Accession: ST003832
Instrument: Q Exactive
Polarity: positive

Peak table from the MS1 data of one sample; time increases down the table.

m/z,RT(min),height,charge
388.182,5.90,7.7e4,-
410.073,5.90,6.4e4,-
371.315,5.90,6.4e4,-
330.116,5.90,6.3e4,-
228.232,5.90,5.0e4,-
626.173,5.90,4.5e4,-
408.113,5.93,4.1e5,-
192.050,5.93,3.0e5,-
156.067,5.93,1.2e5,-
182.190,5.93,1.1e5,-
159.092,5.93,9.4e4,-
185.165,5.93,8.8e4,-
571.166,5.93,7.1e4,-
532.157,5.93,6.2e4,-
156.021,5.93,6.0e4,-
327.117,5.93,5.3e4,-
103.039,5.93,5.0e4,-
137.035,5.93,5.0e4,-
90.055,5.95,3.0e5,-
572.163,5.95,2.9e5,-
382.133,5.95,2.1e5,-
140.045,5.95,2.0e5,-
120.062,5.95,1.5e5,-
146.060,5.95,1.3e5,-
566.159,5.95,1.3e5,-
298.113,5.95,1.1e5,-
320.078,5.95,9.0e4,-
198.104,5.95,7.0e4,-
598.140,5.95,6.7e4,-
591.177,5.95,6.3e4,-
186.124,5.95,4.8e4,-
157.072,5.98,1.6e5,-
511.144,5.98,1.4e5,-
164.092,5.98,8.1e4,-
85.028,5.98,8.1e4,-
309.227,5.98,7.4e4,-
361.141,5.98,7.1e4,-
190.050,5.98,6.4e4,-
152.047,5.98,6.2e4,-
101.115,5.98,6.1e4,-
132.081,5.98,4.3e4,-
203.111,6.00,2.5e5,-
137.045,6.00,2.2e5,-
312.092,6.00,9.4e4,-
444.119,6.00,8.4e4,-
615.183,6.00,8.3e4,-
576.157,6.00,8.2e4,-
276.071,6.00,8.2e4,-
352.104,6.00,8.2e4,-
107.065,6.00,7.6e4,-
144.081,6.00,7.0e4,-
126.074,6.00,6.5e4,-
338.088,6.00,6.0e4,-
418.141,6.00,5.4e4,-
203.119,6.00,5.3e4,-
377.119,6.00,4.7e4,-
72.044,6.03,4.0e5,-
104.053,6.03,3.6e5,-
249.119,6.03,1.9e5,-
294.082,6.03,1.5e5,-
210.061,6.03,1.2e5,-
158.077,6.03,9.3e4,-
559.150,6.03,8.5e4,-
560.146,6.03,7.6e4,-
157.079,6.03,7.2e4,-
695.215,6.03,7.0e4,-
156.124,6.03,6.6e4,-
413.140,6.03,6.4e4,-
343.063,6.03,6.4e4,-
430.125,6.03,5.6e4,-
589.176,6.03,5.6e4,-
156.085,6.03,5.6e4,-
342.060,6.03,4.6e4,-
745.237,6.03,4.1e4,-
185.056,6.05,2.4e5,-
204.100,6.05,2.2e5,-
120.061,6.05,1.2e5,-
218.102,6.05,8.4e4,-
342.104,6.05,7.2e4,-
139.050,6.05,5.4e4,-
415.211,6.05,4.7e4,-
142.098,6.08,3.0e5,-
334.124,6.08,1.6e5,-
74.060,6.08,1.6e5,-
229.099,6.08,1.5e5,-
358.197,6.08,1.3e5,-
120.031,6.08,7.6e4,-
710.234,6.08,7.1e4,-
281.080,6.08,5.5e4,-
114.055,6.08,4.8e4,-
213.113,6.08,4.7e4,-
529.155,6.10,2.4e5,-
203.027,6.10,1.2e5,-
203.090,6.10,8.9e4,-
121.063,6.10,8.2e4,-
203.176,6.10,7.4e4,-
307.076,6.10,6.8e4,-
548.148,6.10,6.6e4,-
403.115,6.10,5.3e4,-
151.058,6.10,4.5e4,-
